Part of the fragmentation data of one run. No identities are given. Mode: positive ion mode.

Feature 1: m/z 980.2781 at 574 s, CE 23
| m/z | rel. int. |
|---|---|
| 102.1275 | 55 |
| 149.0451 | 110 |
| 167.0556 | 103 |
| 221.0846 | 298 |
| 225.0436 | 158 |
| 239.0949 | 364 |
| 281.0510 | 246 |
| 295.1031 | 174 |
| 299.0617 | 760 |
| 341.0190 | 129 |
| 355.0699 | 876 |
| 355.0960 | 54 |
| 359.0288 | 443 |
| 369.1230 | 86 |
| 415.0371 | 364 |
| 429.0887 | 999 |
| 429.1245 | 80 |
| 503.1062 | 379 |

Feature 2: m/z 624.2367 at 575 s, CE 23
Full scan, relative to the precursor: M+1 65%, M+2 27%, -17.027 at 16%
| m/z | rel. int. |
|---|---|
| 171.8972 | 669 |
| 211.9883 | 717 |
| 295.1037 | 999 |
| 401.2999 | 636 |

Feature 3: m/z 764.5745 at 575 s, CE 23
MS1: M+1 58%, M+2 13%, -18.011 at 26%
| m/z | rel. int. |
|---|---|
| 85.1014 | 48 |
| 102.1277 | 999 |
| 184.0736 | 72 |
| 202.0889 | 65 |
| 262.9006 | 41 |
| 273.9448 | 40 |
| 419.4166 | 42 |
| 461.9850 | 48 |
| 588.4194 | 40 |
| 607.3913 | 173 |
| 663.4538 | 275 |

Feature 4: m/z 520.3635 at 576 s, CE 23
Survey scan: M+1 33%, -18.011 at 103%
| m/z | rel. int. |
|---|---|
| 67.4657 | 999 |
| 68.5610 | 865 |
| 79.1814 | 947 |
| 83.6157 | 899 |
| 122.8813 | 918 |
| 159.9898 | 922 |
| 219.9199 | 999 |

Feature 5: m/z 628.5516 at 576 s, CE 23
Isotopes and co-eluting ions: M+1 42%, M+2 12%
| m/z | rel. int. |
|---|---|
| 70.8859 | 380 |
| 72.0564 | 445 |
| 75.9887 | 368 |
| 94.9676 | 385 |
| 99.0182 | 420 |
| 99.1275 | 382 |
| 99.1329 | 346 |
| 182.2228 | 410 |
| 215.7476 | 384 |
| 250.2531 | 413 |
| 264.2680 | 999 |
| 278.2839 | 428 |
| 291.7870 | 390 |
| 292.3183 | 445 |
| 435.1541 | 378 |
| 604.7789 | 464 |

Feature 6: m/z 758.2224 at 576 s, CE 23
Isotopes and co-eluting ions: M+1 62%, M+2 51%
| m/z | rel. int. |
|---|---|
| 149.0451 | 75 |
| 167.0561 | 91 |
| 184.0732 | 726 |
| 221.0846 | 159 |
| 223.0643 | 48 |
| 225.0435 | 80 |
| 239.0949 | 173 |
| 281.0512 | 307 |
| 295.1038 | 62 |
| 299.0616 | 999 |
| 341.0173 | 158 |
| 355.0695 | 364 |
| 359.0287 | 312 |
| 415.0364 | 331 |
| 429.0888 | 656 |
| 503.1071 | 598 |
| 758.2215 | 56 |

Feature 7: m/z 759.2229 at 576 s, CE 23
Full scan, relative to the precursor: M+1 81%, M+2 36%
| m/z | rel. int. |
|---|---|
| 149.0448 | 70 |
| 184.0734 | 999 |
| 221.0848 | 116 |
| 239.0950 | 121 |
| 281.0518 | 148 |
| 282.0521 | 80 |
| 299.0614 | 461 |
| 300.0624 | 236 |
| 355.0701 | 200 |
| 356.0710 | 96 |
| 359.0298 | 116 |
| 360.0300 | 99 |
| 415.0348 | 192 |
| 416.0368 | 210 |
| 429.0888 | 162 |
| 430.0894 | 226 |
| 503.1068 | 170 |
| 504.1090 | 291 |

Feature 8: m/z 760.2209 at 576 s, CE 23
| m/z | rel. int. |
|---|---|
| 184.0732 | 999 |
| 299.0614 | 59 |
| 301.0587 | 43 |
| 429.0889 | 41 |
| 505.1041 | 51 |

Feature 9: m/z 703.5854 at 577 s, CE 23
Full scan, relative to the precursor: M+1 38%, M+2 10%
| m/z | rel. int. |
|---|---|
| 184.0730 | 54 |
| 194.8684 | 6 |
| 223.1854 | 6 |
| 488.5581 | 6 |
| 703.5837 | 999 |

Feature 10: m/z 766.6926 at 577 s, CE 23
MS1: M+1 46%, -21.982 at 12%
| m/z | rel. int. |
|---|---|
| 89.1090 | 47 |
| 102.1277 | 999 |
| 103.1311 | 74 |
| 184.0735 | 77 |
| 282.7574 | 58 |
| 353.1498 | 49 |
| 354.3300 | 50 |
| 388.4552 | 51 |

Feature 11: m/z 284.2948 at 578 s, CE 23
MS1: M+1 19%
| m/z | rel. int. |
|---|---|
| 284.2946 | 999 |

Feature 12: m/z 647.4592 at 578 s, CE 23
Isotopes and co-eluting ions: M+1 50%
| m/z | rel. int. |
|---|---|
| 264.2688 | 9 |
| 441.2933 | 9 |
| 647.4594 | 999 |

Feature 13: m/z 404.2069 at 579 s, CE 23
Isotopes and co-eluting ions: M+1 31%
| m/z | rel. int. |
|---|---|
| 81.6597 | 795 |
| 82.8570 | 777 |
| 101.6712 | 686 |
| 109.9646 | 686 |
| 211.6110 | 668 |
| 237.1124 | 999 |
| 239.4050 | 845 |
| 281.3772 | 764 |

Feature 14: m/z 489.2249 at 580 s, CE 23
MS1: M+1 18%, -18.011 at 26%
| m/z | rel. int. |
|---|---|
| 89.9685 | 13 |
| 134.0470 | 17 |
| 220.0156 | 14 |
| 326.1791 | 18 |
| 433.2496 | 33 |
| 470.4024 | 17 |
| 489.2253 | 999 |

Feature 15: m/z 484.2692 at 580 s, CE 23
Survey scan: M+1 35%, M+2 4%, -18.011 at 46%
| m/z | rel. int. |
|---|---|
| 74.9551 | 82 |
| 79.9075 | 81 |
| 89.0597 | 155 |
| 102.9931 | 92 |
| 177.1115 | 99 |
| 193.8877 | 79 |
| 327.2021 | 105 |
| 399.1778 | 157 |
| 467.3562 | 115 |
| 484.2748 | 999 |

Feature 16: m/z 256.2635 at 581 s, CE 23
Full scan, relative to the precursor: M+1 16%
| m/z | rel. int. |
|---|---|
| 256.1861 | 7 |
| 256.2633 | 999 |

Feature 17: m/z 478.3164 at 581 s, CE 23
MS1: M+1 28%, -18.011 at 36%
| m/z | rel. int. |
|---|---|
| 54.0619 | 999 |
| 55.0326 | 707 |
| 62.9806 | 817 |
| 76.9959 | 834 |
| 245.1154 | 868 |
| 272.8551 | 906 |
| 288.0623 | 973 |
| 345.2158 | 846 |
| 365.3982 | 795 |
| 403.3145 | 842 |

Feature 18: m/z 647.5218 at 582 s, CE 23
| m/z | rel. int. |
|---|---|
| 441.2919 | 145 |
| 647.5202 | 999 |

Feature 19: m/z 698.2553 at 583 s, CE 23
| m/z | rel. int. |
|---|---|
| 102.1276 | 557 |
| 150.0312 | 82 |
| 172.9966 | 83 |
| 202.9421 | 84 |
| 221.0845 | 105 |
| 225.0432 | 121 |
| 239.0936 | 141 |
| 295.1026 | 243 |
| 306.9152 | 83 |
| 331.7312 | 85 |
| 369.1212 | 107 |
| 397.3307 | 527 |
| 425.3626 | 159 |
| 453.3924 | 150 |
| 472.5418 | 97 |
| 481.4258 | 280 |
| 509.4552 | 999 |
| 537.4860 | 610 |

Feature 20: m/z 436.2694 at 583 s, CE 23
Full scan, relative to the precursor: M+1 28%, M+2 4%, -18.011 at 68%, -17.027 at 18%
| m/z | rel. int. |
|---|---|
| 65.0197 | 867 |
| 105.0547 | 819 |
| 114.9062 | 940 |
| 208.0548 | 953 |
| 213.2277 | 999 |
| 299.0733 | 946 |
| 319.2071 | 875 |

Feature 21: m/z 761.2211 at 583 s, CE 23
| m/z | rel. int. |
|---|---|
| 184.0733 | 999 |
| 185.0771 | 52 |

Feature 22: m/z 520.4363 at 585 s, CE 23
| m/z | rel. int. |
|---|---|
| 63.9337 | 999 |
| 145.0332 | 675 |
| 171.7944 | 661 |
| 207.1993 | 772 |
| 283.9067 | 797 |

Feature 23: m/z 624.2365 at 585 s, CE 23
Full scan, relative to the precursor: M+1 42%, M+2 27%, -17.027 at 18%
| m/z | rel. int. |
|---|---|
| 83.9753 | 616 |
| 112.0531 | 666 |
| 116.0845 | 808 |
| 166.8750 | 598 |
| 202.2300 | 705 |
| 233.9463 | 590 |
| 239.0951 | 999 |
| 295.1035 | 935 |
| 400.4530 | 761 |
| 467.9540 | 742 |
| 494.3401 | 654 |

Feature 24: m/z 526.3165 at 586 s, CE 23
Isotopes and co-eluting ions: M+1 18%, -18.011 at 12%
| m/z | rel. int. |
|---|---|
| 64.3538 | 584 |
| 73.8052 | 558 |
| 73.8082 | 506 |
| 166.5327 | 719 |
| 199.6604 | 580 |
| 222.5096 | 541 |
| 327.2013 | 999 |
| 430.6300 | 564 |
| 431.1275 | 549 |
| 441.2251 | 988 |

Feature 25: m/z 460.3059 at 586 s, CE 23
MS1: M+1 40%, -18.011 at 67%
| m/z | rel. int. |
|---|---|
| 54.0814 | 812 |
| 96.0200 | 932 |
| 194.1258 | 889 |
| 206.7976 | 803 |
| 207.1314 | 785 |
| 258.8309 | 999 |

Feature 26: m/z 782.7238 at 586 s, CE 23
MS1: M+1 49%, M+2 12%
| m/z | rel. int. |
|---|---|
| 102.1277 | 999 |
| 114.9268 | 71 |
| 184.0731 | 377 |
| 343.7686 | 73 |
| 599.5002 | 228 |
| 723.4921 | 380 |

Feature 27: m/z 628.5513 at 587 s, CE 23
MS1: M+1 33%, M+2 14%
| m/z | rel. int. |
|---|---|
| 154.1523 | 821 |
| 205.9790 | 832 |
| 441.2479 | 907 |
| 452.9721 | 997 |
| 457.0215 | 871 |
| 574.4705 | 999 |

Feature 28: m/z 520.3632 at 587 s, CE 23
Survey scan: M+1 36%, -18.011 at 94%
| m/z | rel. int. |
|---|---|
| 168.8599 | 759 |
| 199.8030 | 878 |
| 233.7400 | 741 |
| 350.2203 | 999 |

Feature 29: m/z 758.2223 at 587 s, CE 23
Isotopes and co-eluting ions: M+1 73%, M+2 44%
| m/z | rel. int. |
|---|---|
| 149.0451 | 117 |
| 167.0558 | 74 |
| 184.0732 | 775 |
| 221.0839 | 187 |
| 225.0434 | 103 |
| 239.0951 | 212 |
| 281.0508 | 405 |
| 295.1024 | 77 |
| 299.0617 | 999 |
| 341.0188 | 136 |
| 355.0697 | 464 |
| 359.0284 | 419 |
| 415.0366 | 386 |
| 429.0887 | 683 |
| 503.1070 | 530 |
| 601.6175 | 42 |
| 652.5065 | 41 |
| 758.2233 | 90 |

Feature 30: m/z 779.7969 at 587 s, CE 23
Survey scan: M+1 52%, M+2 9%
| m/z | rel. int. |
|---|---|
| 83.0338 | 717 |
| 166.9346 | 757 |
| 171.8918 | 809 |
| 190.2336 | 872 |
| 337.7792 | 929 |
| 370.1254 | 803 |
| 377.0208 | 999 |

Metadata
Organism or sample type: Homo sapiens
Acquired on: Thermo Orbitrap Exploris 240
Sample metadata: time: 24 hours post infection; treatment: HCMV infection (TB40/E-GFP); material: cultured fibroblast cells; strain: HFF-hTERT fibroblasts; sample source: Primary human fibroblast cells (HFF)
Data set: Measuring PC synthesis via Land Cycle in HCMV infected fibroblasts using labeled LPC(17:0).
